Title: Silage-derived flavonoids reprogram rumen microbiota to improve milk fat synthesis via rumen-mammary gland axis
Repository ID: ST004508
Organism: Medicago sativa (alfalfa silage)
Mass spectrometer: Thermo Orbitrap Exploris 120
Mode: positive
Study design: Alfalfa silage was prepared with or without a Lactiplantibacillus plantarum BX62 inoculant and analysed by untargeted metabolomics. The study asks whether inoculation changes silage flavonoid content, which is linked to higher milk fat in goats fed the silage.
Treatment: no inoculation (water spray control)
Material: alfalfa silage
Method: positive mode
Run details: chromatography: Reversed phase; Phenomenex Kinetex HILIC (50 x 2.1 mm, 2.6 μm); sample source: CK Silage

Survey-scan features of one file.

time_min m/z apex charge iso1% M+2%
2.97 307.0924 3.4e6 1 15 -
2.97 445.1832 2.7e6 - - -
2.97 440.2279 2.0e6 - - -
2.97 159.0438 1.6e6 - - -
2.97 397.2080 1.3e6 - - -
2.98 273.0868 4.7e6 1 17 -
2.98 377.1706 4.2e6 1 18 -
2.98 330.0979 3.9e6 1 13 -
2.98 975.2031 2.0e6 1 55 -
2.98 470.3113 1.3e6 - - -
2.98 219.2090 1.2e6 - - -
2.99 357.1331 3.9e6 1 25 -
2.99 323.1579 2.9e6 1 16 -
2.99 167.1428 2.5e6 - - -
2.99 199.0963 2.5e6 - - -
2.99 399.1543 2.4e6 1 25 -
2.99 397.1257 1.6e6 - - -
2.99 593.2021 1.3e6 - - -
2.99 174.0547 1.3e6 - - -
2.99 195.1377 9.3e6 1 12 -
2.99 231.1589 8.5e6 1 13 -
2.99 320.1524 8.1e6 1 18 -
2.99 308.1161 5.8e6 1 12 -
2.99 287.1254 5.3e6 - - -
2.99 301.1755 4.4e6 1 13 -
2.99 433.1129 3.9e6 1 24 -
2.99 188.0703 3.4e6 - - -
2.99 245.1283 3.1e6 1 27 -
2.99 177.1272 2.0e6 - - -
2.99 535.1966 1.5e6 1 42 -
2.99 219.0762 1.3e6 - - -
2.99 251.1024 1.3e6 - - -
2.99 303.0886 1.2e6 - - -
3.00 247.1075 5.5e6 1 18 -
3.00 348.2168 2.3e6 1 24 -
3.00 314.1960 1.4e6 - - -
3.00 201.1023 1.2e6 - - -
3.00 206.0810 4.8e6 - - -
3.00 309.0869 3.8e6 1 17 -
3.00 445.1261 3.2e6 1 24 38
3.00 550.2427 2.6e6 1 48 -
3.00 269.0896 2.2e6 - - -
3.00 188.2006 1.7e6 - - -
3.00 381.1768 1.6e6 - - -
3.01 396.2243 5.1e6 1 19 -
3.01 173.1323 4.8e6 1 18 -
3.01 223.0939 4.6e6 - - -
3.01 200.2008 3.8e6 1 16 -
3.01 201.1119 3.2e6 - - -
3.01 344.2078 3.1e6 - - -
3.01 625.1406 3.0e6 1 30 -
3.01 659.3557 2.9e6 1 39 -
3.01 79.0415 2.8e6 - - -
3.01 133.1010 2.4e6 - - -
3.01 269.1360 2.2e6 - - -
3.01 527.2465 2.2e6 - - -
3.01 182.0268 2.1e6 - - -
3.01 365.1819 2.0e6 - - -
3.01 111.1167 1.9e6 - - -
3.01 177.0545 1.7e6 - - -
3.01 522.2910 1.7e6 - - -
3.01 364.1422 1.7e6 - - -
3.01 193.0858 1.7e6 - - -
3.01 169.1222 1.6e6 - - -
3.01 435.1648 1.6e6 - - -
3.01 227.0913 1.5e6 - - -
3.01 181.0859 1.4e6 - - -
3.01 361.1396 1.3e6 - - -
3.01 305.1130 1.3e6 - - -
3.01 647.1224 1.3e6 - - -
3.02 348.1475 5.5e6 1 16 -
3.02 216.1957 2.9e6 - - -
3.02 390.2136 2.0e6 - - -
3.02 354.2640 1.8e6 - - -
3.02 143.1065 1.6e6 - - -
3.02 201.1638 1.3e6 - - -
3.02 643.2392 1.3e6 - - -
3.03 311.1618 3.1e6 1 17 -
3.03 431.2501 2.3e6 1 25 -
3.03 305.1495 1.9e6 - - -
3.03 328.1213 1.4e6 - - -
3.03 785.4018 1.0e7 1 45 14
3.03 219.1742 6.8e6 1 16 -
3.03 393.2044 5.4e6 2 43 -
3.03 322.1682 3.8e6 1 17 -
3.03 249.1121 3.3e6 - - -
3.03 431.1690 2.0e6 1 27 -
3.04 525.1606 8.5e6 1 29 13
3.04 547.1427 5.9e6 1 25 -
3.04 316.2118 2.2e6 - - -
3.04 163.1480 2.0e6 - - -
3.04 174.0856 1.3e6 - - -
3.04 257.0556 1.3e6 - - -
3.04 296.1483 1.3e6 - - -
3.04 453.3213 1.2e6 - - -
3.04 346.1874 7.2e6 1 18 -
3.04 209.1148 3.4e6 - - -
3.04 443.1314 2.6e6 1 24 -
3.04 285.1310 2.3e6 - - -
3.04 149.0960 1.6e6 - - -
3.05 179.1065 9.3e6 1 13 -
3.05 460.2731 6.4e6 1 23 -
3.05 187.1328 3.6e6 - - -
3.05 350.2902 2.2e6 - - -
3.05 813.2216 1.9e6 1 45 -
3.05 278.1961 1.5e6 - - -
3.05 264.1594 1.4e6 - - -
3.06 189.1273 7.5e6 1 14 -
3.06 237.1848 6.3e6 1 16 -
3.06 283.1517 4.8e6 1 14 -
3.06 247.1304 4.2e6 1 14 -
3.06 695.2926 2.6e6 1 46 -
3.06 285.1674 2.5e6 - - -
3.06 375.1557 2.4e6 - - -
3.06 394.2097 2.0e6 - - -
3.06 363.1916 1.9e6 - - -
3.06 718.2523 1.6e6 - - -
3.06 457.1480 1.5e6 1 29 -
3.06 515.2121 1.2e6 - - -
3.07 227.1641 6.0e6 1 13 -
3.07 613.2286 3.1e6 1 37 -
3.07 343.1290 2.2e6 - - -
3.07 373.2222 2.1e6 - - -
3.07 279.1704 1.9e6 - - -
3.07 526.2180 1.5e6 - - -
3.07 277.1183 5.1e6 1 16 -
3.07 889.2035 3.6e6 1 41 -
3.07 281.1746 2.4e6 - - -
3.07 311.1829 2.2e6 - - -
3.07 347.1239 1.9e6 - - -
3.07 444.2607 1.6e6 - - -
3.07 299.1004 1.6e6 - - -
3.07 322.1320 1.5e6 - - -
3.07 350.1826 1.4e6 - - -
3.07 775.2946 1.3e6 1 40 -
3.07 466.2223 1.3e6 - - -
3.08 339.1780 5.1e6 1 14 -
3.08 179.0702 4.5e6 1 11 -
3.08 415.1749 3.1e6 1 27 -
3.08 458.3957 2.6e6 1 27 -
3.08 263.1641 2.1e6 - - -
3.08 163.1116 2.0e6 - - -
3.08 203.1042 2.0e6 - - -
3.08 181.1221 1.9e6 - - -
3.08 397.1646 8.8e6 1 25 -
3.08 207.0651 7.8e6 1 10 -
3.08 357.1333 3.1e6 - - -
3.08 107.0854 2.7e6 - - -
3.08 574.2653 2.5e6 1 35 -
3.08 655.2367 2.0e6 1 31 -
3.08 227.1266 1.9e6 - - -
3.08 239.1254 1.3e6 - - -
3.09 375.1437 4.0e6 1 23 -
3.09 355.2228 3.1e6 1 17 -
3.09 137.0960 1.9e6 - - -
3.10 579.2207 5.7e6 1 32 -
3.10 397.1258 3.7e6 1 23 -
3.10 483.0927 2.8e6 1 20 -
3.10 411.1627 2.6e6 - - -
3.10 406.2076 2.4e6 - - -
3.10 688.2419 2.3e6 1 36 -
3.10 419.2905 2.1e6 1 28 -
3.10 371.1699 1.6e6 - - -
3.10 389.1809 1.4e6 - - -
3.10 225.1485 7.0e6 1 14 -
3.10 323.1278 4.5e6 1 20 -
3.10 365.1819 3.0e6 - - -
3.10 537.2135 2.7e6 1 32 -
3.10 665.2816 2.0e6 1 41 -
3.10 577.2053 2.0e6 1 32 -
3.10 278.1608 1.9e6 - - -
3.10 151.0752 1.6e6 - - -
3.10 193.1585 1.5e6 - - -
3.10 177.0909 1.4e6 - - -
3.10 572.2495 1.3e6 - - -
3.10 408.2250 1.3e6 - - -
3.11 427.1367 5.8e6 1 24 -
3.11 336.2032 4.9e6 1 14 -
3.11 405.1544 3.0e6 1 21 -
3.11 211.1692 2.6e6 - - -
3.11 401.1939 2.5e6 - - -
3.11 379.1501 1.6e6 - - -
3.11 269.1747 1.4e6 - - -
3.11 440.2071 1.3e6 - - -
3.12 359.1492 4.9e6 1 21 -
3.12 241.1046 2.8e6 - - -
3.12 289.1547 2.8e6 1 25 -
3.12 283.1153 1.8e6 - - -
3.12 336.1813 1.8e6 - - -
3.12 583.2179 1.6e6 1 42 -
3.12 285.2060 1.6e6 - - -
3.12 399.1417 1.5e6 - - -
3.12 185.1144 1.3e6 - - -
3.12 381.1312 1.3e6 - - -
3.12 261.1332 1.2e6 - - -
3.12 377.1595 1.2e6 - - -
3.12 267.1203 5.0e6 1 14 -
3.12 345.1696 3.2e6 1 26 -
3.12 390.2852 2.4e6 1 20 -
3.12 385.1627 2.3e6 - - -
